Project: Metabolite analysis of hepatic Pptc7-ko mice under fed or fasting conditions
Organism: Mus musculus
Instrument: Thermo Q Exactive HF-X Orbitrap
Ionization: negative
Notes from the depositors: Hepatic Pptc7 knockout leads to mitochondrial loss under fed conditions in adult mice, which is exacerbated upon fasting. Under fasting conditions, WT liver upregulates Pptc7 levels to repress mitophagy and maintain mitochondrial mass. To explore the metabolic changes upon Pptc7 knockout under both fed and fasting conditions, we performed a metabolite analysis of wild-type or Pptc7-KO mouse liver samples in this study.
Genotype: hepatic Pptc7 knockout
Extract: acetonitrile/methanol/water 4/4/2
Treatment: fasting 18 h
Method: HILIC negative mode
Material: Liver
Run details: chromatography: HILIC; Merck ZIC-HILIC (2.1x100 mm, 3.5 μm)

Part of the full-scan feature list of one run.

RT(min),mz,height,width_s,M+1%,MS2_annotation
10.43,324.093,5.1e6,5,13,N-Glycolylneuraminic acid; C11H19NO10 [M-H]-
10.46,145.013,6.1e6,5,5,C5H5O5-
10.47,130.061,2.4e7,5,4,
10.48,246.098,9.9e6,4,11,C10H16NO6-
10.51,202.071,1.2e8,4,9,C8H12NO5-
10.53,287.982,1.5e7,4,12,
10.53,382.075,8.1e6,4,13,
10.53,187.889,6.9e6,5,37,
10.55,82.953,1.5e7,12,-,
10.55,99.008,5.0e6,3,-,
10.56,144.066,3.4e7,5,6,
10.56,170.045,1.5e7,5,7,
10.56,188.056,9.7e8,5,8,N-acetyl-dl-glutamic acid; C7H11NO5 [M-H]-
10.56,128.034,4.0e7,5,6,C5H6NO3-
10.56,102.055,1.1e7,5,4,
10.56,146.045,5.7e6,5,-,C5H9NO4 [M-H]-
10.57,403.555,2.2e7,4,29,
10.59,161.045,1.1e8,3,6,C6H9O5-
10.59,125.017,3.9e7,5,5,
10.59,228.081,7.1e6,5,9,
10.59,98.006,6.5e6,4,-,
10.60,117.018,3.2e8,6,5,
10.60,174.040,2.7e7,3,7,
10.60,73.028,1.9e7,6,4,
10.60,99.008,7.3e6,4,6,
10.61,193.035,2.4e7,6,6,C6H9O7-
10.61,179.055,2.4e7,5,6,
10.61,239.077,1.7e7,5,9,C8H15O8-
10.62,108.011,6.0e7,4,2,
10.63,288.120,1.6e8,4,12,
10.63,558.065,7.6e7,4,17,C15H22N5O14P2-
10.63,213.007,8.0e6,3,6,
10.64,135.029,5.5e7,3,4,C4H7O5-
10.64,194.905,1.2e7,4,-,
10.65,147.029,1.6e8,4,6,C5H7O5-
10.65,129.018,1.9e7,4,5,
10.65,152.985,8.1e6,4,4,
10.65,173.008,6.6e6,5,6,
10.66,606.075,1.9e8,4,21,
10.66,302.533,5.3e7,3,5,
